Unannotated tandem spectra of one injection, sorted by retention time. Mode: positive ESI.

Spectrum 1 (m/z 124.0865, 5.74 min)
# peak_mz	int
124.089	100
124.039	27
123.040	17
124.247	5

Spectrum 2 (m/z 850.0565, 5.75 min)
# peak_mz	int
807.995	100
808.993	19
381.138	14
276.080	11
788.950	8
279.951	8
675.966	8
405.865	8
217.951	8
288.967	8
563.977	8
543.977	8
383.220	7
328.963	7
583.993	7
503.934	7
778.366	7
776.898	6
501.002	6
523.968	6
451.955	6
848.016	6
319.935	5
228.118	5
471.670	5
718.169	5
655.980	5
329.046	4
810.012	4
831.077	3
728.636	3
691.807	3
678.066	1
715.080	1

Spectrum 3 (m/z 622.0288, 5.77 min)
# peak_mz	int
622.029	100
455.980	11
287.945	8
540.011	7
229.920	6
283.955	6
343.930	5
366.842	5
396.241	5
558.013	5
207.975	5
395.316	5
223.944	4
475.987	4
416.025	4
285.943	4
479.998	4
567.984	4
212.057	3
415.969	3
539.959	3
601.053	3
267.952	3
291.938	3
330.913	3
296.930	3
227.919	3
530.792	3
332.953	3
345.161	3
537.794	3
602.175	3
394.965	3
250.911	3
252.936	3
247.932	3

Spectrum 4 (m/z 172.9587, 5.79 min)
# peak_mz	int
131.927	100
132.064	34
154.969	24
149.941	22

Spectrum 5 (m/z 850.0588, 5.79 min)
# peak_mz	int
807.999	100
809.008	24
850.046	22
184.071	19
124.072	16
846.922	16
216.948	15
178.889	15
808.185	13
339.208	12
818.114	12
295.928	12
300.927	12
513.030	11
391.914	10
826.926	10
492.996	10
583.980	10
433.689	9
443.029	9
792.300	9
289.949	8
513.077	8
595.071	8
431.961	8
544.940	8
675.981	8
694.994	8
660.043	7
749.466	7
595.893	7
792.540	7
815.477	6
622.569	6
685.904	5
566.645	2

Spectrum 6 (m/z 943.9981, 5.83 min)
# peak_mz	int
943.987	100
691.846	15
547.844	14
861.067	14
228.104	14
468.744	14
252.158	13
835.954	10
689.116	10
224.050	9
675.105	9
660.922	9
808.804	8
699.777	8
665.847	8
695.320	8
538.438	8
854.168	8
896.960	7
886.050	7
532.738	7
921.426	6
796.300	6
699.932	4
374.823	4
884.949	3
791.522	2
861.468	2

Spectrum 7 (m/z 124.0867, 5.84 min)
# peak_mz	int
113.957	100

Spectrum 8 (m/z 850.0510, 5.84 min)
# peak_mz	int
808.001	100
809.004	61
850.041	48
230.927	22
247.937	21
410.978	21
86.101	19
676.974	18
525.235	16
184.079	15
791.109	15
795.920	15
495.822	14
357.965	14
397.056	14
623.089	14
815.903	14
676.005	13
451.966	12
543.945	12
460.995	12
808.163	10
701.899	9
798.053	9
697.593	8
681.765	8
733.190	8
789.246	7
686.046	7
541.168	6

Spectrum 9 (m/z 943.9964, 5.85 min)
# peak_mz	int
943.993	100
623.909	34
426.098	24
290.861	21
667.535	19
533.906	19
902.939	18
654.029	17
900.890	16
551.027	14
727.356	14
774.660	14
809.742	13
709.700	11
796.745	11
922.063	11
664.611	10
599.229	8
941.725	7
903.070	3

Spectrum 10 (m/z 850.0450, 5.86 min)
# peak_mz	int
808.003	100
850.038	57
184.071	42
451.945	37
248.914	36
391.939	35
116.962	34
696.010	31
299.924	28
205.003	27
814.949	27
302.206	24
563.967	24
670.316	24
317.944	24
810.995	24
825.954	23
808.215	22
272.014	22
729.860	22
675.984	20
228.124	19
476.834	18
471.973	18
473.048	17
541.920	17
471.942	16
809.001	16
790.484	16
594.917	15
808.068	14
494.228	12
785.136	11
544.955	9
564.962	9
668.609	8

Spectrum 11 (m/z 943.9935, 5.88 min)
# peak_mz	int
943.997	100
539.032	24
349.214	21
305.046	20
375.206	19
523.005	19
199.073	18
656.971	17
432.902	15
555.040	15
532.105	14
715.032	13
906.947	12
348.924	11
828.003	11
750.867	9
709.031	7
788.653	7
850.494	5

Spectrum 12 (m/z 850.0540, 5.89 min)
# peak_mz	int
808.009	100
675.970	25
459.774	24
531.734	24
219.090	24
809.023	22
567.724	22
810.996	21
147.027	20
805.293	19
367.131	19
716.992	19
676.018	18
732.921	18
846.708	18
236.962	18
806.005	17
845.683	17
403.041	17
711.181	16
811.454	16
347.995	16
441.192	15
636.997	15
358.877	14
819.699	14
543.577	14
763.985	13
504.273	13
527.004	12
576.441	10
627.671	10
452.533	9
565.017	9
630.775	9
804.916	8

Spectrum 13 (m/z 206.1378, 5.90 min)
# peak_mz	int
206.136	100
102.060	32
163.947	13
169.033	12
184.965	12
163.085	11

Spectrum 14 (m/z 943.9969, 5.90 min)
# peak_mz	int
943.984	100
784.158	24
184.067	19
378.831	14
906.332	14
528.627	13
751.884	12
858.928	11
540.905	11
721.804	10
550.659	9
663.244	9
636.997	9
817.882	9
534.967	8
711.006	8
511.109	8
782.976	8
770.734	8
899.958	7
882.144	7
643.056	6
505.790	4

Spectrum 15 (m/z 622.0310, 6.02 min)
# peak_mz	int
622.030	100
558.019	10
540.006	8
393.973	7
245.936	5
533.563	5
268.927	5
455.981	4
393.746	4
332.949	4
243.846	4
328.043	3
437.874	3
570.106	3
405.957	3
579.658	3
226.916	3
290.923	3
271.936	3
438.182	3
334.943	3
541.001	3
309.950	2
478.003	2
400.009	2
579.469	2
352.940	2
539.196	2
428.798	2
588.116	2
607.282	2
274.932	2
567.843	2
433.973	2
413.980	2
316.942	2

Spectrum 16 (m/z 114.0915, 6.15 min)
# peak_mz	int
114.093	100
81.996	38

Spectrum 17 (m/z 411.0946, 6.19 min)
# peak_mz	int
411.093	100
184.073	30
226.065	15
368.404	12
185.978	11
331.212	11
341.219	10
97.100	9
203.018	9
223.064	8
275.045	8
350.884	8
318.847	8
277.114	7
264.272	6
308.904	6
197.120	6
313.201	5
409.182	5
369.188	4
328.825	4
372.243	3
400.440	2
351.174	2
402.821	2

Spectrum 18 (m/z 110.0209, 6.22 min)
# peak_mz	int
110.017	100
90.900	16

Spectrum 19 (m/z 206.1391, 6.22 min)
# peak_mz	int
169.014	100
189.079	76
84.957	74
185.006	72
200.978	64
138.907	60
165.114	59
184.966	58

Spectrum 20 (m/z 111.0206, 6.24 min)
# peak_mz	int
90.006	100
111.018	89
87.005	56
96.006	50
88.004	47
92.903	28
97.116	24
99.948	13

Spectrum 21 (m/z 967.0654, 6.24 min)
# peak_mz	int
922.005	100
923.043	25
433.950	17
938.045	14
360.011	13
923.985	12
931.487	11
563.966	11
875.006	10
766.842	10
345.339	10
533.129	9
215.098	9
350.313	9
429.079	9
524.710	9
454.931	9
653.075	9
411.935	8
507.714	8
651.193	8
904.878	8
820.135	7
557.979	7
789.973	7
610.818	6
669.878	6
143.999	6
892.781	6
852.839	5
336.821	5
791.005	5
924.620	5
929.766	4
913.823	4
921.543	4

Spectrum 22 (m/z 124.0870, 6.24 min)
# peak_mz	int
124.088	100
106.990	14

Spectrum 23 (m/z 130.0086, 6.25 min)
# peak_mz	int
130.007	100
88.983	39
78.994	36

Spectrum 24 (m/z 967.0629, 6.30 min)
# peak_mz	int
922.004	100
923.005	38
924.022	12
314.953	11
928.172	10
657.985	10
908.835	9
321.940	9
451.970	9
834.386	9
238.945	8
887.960	8
163.085	8
657.918	7
517.943	7
921.842	7
527.930	7
610.772	7
929.256	7
253.923	6
854.263	6
436.944	6
923.401	6
789.979	6
775.076	6
321.233	6
891.821	6
241.137	5
173.028	5
568.992	5
895.901	5
437.214	5
805.537	5
816.369	4
925.490	4
555.123	3

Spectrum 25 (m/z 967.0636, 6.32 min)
# peak_mz	int
922.016	100
923.031	39
943.854	19
677.971	17
789.995	16
433.941	16
339.939	15
820.184	14
860.862	14
236.963	13
769.768	12
156.038	11
701.796	11
802.690	10
319.934	10
825.466	9
778.514	9
327.861	9
250.915	8
545.948	7
791.357	7
438.997	7
765.214	7
537.754	6
933.251	6
616.603	6
678.976	6
748.765	5
508.912	5
953.455	5
615.293	5
921.921	5
766.628	4
712.460	4
952.546	3
616.790	2

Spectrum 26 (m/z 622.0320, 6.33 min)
# peak_mz	int
622.032	100
558.023	11
227.923	9
539.994	8
413.976	6
316.214	6
457.985	5
316.803	5
475.990	5
248.919	5
377.315	5
337.102	4
316.914	4
336.947	4
329.961	4
484.934	4
541.022	4
415.944	4
477.958	4
481.208	4
590.968	4
392.775	3
371.809	3
607.219	3
393.970	3
228.122	3
477.982	3
288.931	3
354.937	3
331.952	3
362.912	3
448.783	3
333.945	2
604.667	2
250.008	2
561.556	2

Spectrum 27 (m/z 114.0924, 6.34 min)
# peak_mz	int
114.090	100
86.009	4

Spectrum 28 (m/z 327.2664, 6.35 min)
# peak_mz	int
327.271	100
323.021	40
287.191	33
194.972	28
173.150	26
246.836	21
267.226	16
323.222	7
219.983	7

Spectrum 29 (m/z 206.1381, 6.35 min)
# peak_mz	int
206.141	100
184.980	12
102.728	11
195.170	7
102.782	3

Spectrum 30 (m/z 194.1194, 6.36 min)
# peak_mz	int
194.118	100
109.103	21
99.985	19
154.961	17
125.969	17
172.940	16
135.047	5
170.961	5

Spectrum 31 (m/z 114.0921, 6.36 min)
# peak_mz	int
114.093	100
113.065	33
114.168	5

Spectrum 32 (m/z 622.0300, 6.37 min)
# peak_mz	int
622.029	100
540.018	10
455.992	6
549.072	5
354.939	5
238.911	5
331.949	4
317.059	4
558.019	4
290.949	4
269.943	4
393.964	4
541.009	3
216.877	3
247.928	3
349.063	3
290.007	3
379.968	3
490.955	3
309.957	3
371.972	3
456.985	3
349.974	3
583.214	3
433.986	2
457.999	2
352.175	2
311.948	2
300.879	2
383.195	1
547.149	1
333.941	1

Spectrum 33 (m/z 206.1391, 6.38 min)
# peak_mz	int
206.141	100
125.991	24
143.926	24
175.110	24
188.135	19
161.975	17
115.954	16
204.016	15

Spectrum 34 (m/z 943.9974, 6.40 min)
# peak_mz	int
943.997	100
465.672	21
661.049	18
367.274	14
197.961	13
675.379	12
887.407	12
941.674	12
276.265	11
614.130	10
533.011	9
822.561	9
940.952	9
733.641	8
349.223	8
483.213	7

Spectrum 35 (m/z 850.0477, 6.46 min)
# peak_mz	int
808.004	100
850.052	25
675.974	23
809.012	13
347.987	12
560.895	12
319.934	12
317.932	9
348.982	9
283.876	9
504.004	9
695.960	8
846.275	8
847.695	8
297.942	8
339.041	8
484.069	7
585.841	7
401.247	7
463.960	7
480.977	6
609.692	6
780.780	6
367.270	6
737.014	6
793.894	6
719.693	5
846.706	5
670.597	5
228.115	3
804.889	3
543.951	2

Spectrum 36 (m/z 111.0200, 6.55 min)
# peak_mz	int
111.020	100
89.001	68
100.013	60
97.007	55
100.935	12

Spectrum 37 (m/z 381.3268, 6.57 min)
# peak_mz	int
381.328	100
365.293	12
290.354	9
127.035	9
347.290	9
140.067	8
267.162	8
177.097	7
350.135	7
335.285	7
345.269	7
185.015	6
363.307	6
342.239	5
364.312	4
321.232	2
363.763	1
328.273	1

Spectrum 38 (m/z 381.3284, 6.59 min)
# peak_mz	int
381.329	100
363.322	18
312.249	13
335.884	13
305.236	12
338.856	11
296.975	10
338.995	10
340.726	9
376.228	6
379.693	3

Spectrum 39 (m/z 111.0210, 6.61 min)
# peak_mz	int
99.513	100
90.508	52
98.514	19
89.507	9
90.146	7
98.803	3

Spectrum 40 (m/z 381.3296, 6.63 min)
# peak_mz	int
381.328	100
360.246	11
365.294	11
363.329	8
331.206	7
321.261	7
103.078	7
359.868	6
250.974	6
347.289	6
358.893	6
161.097	6
85.103	5
229.988	5
263.153	4
341.231	4
339.771	4
379.253	4
339.265	4
338.720	3
364.321	2
357.970	1

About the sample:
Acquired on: maXis
Sample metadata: run type: blank; method: C18 reverse phase, ESI positive, maXis
Dataset: Children Saliva
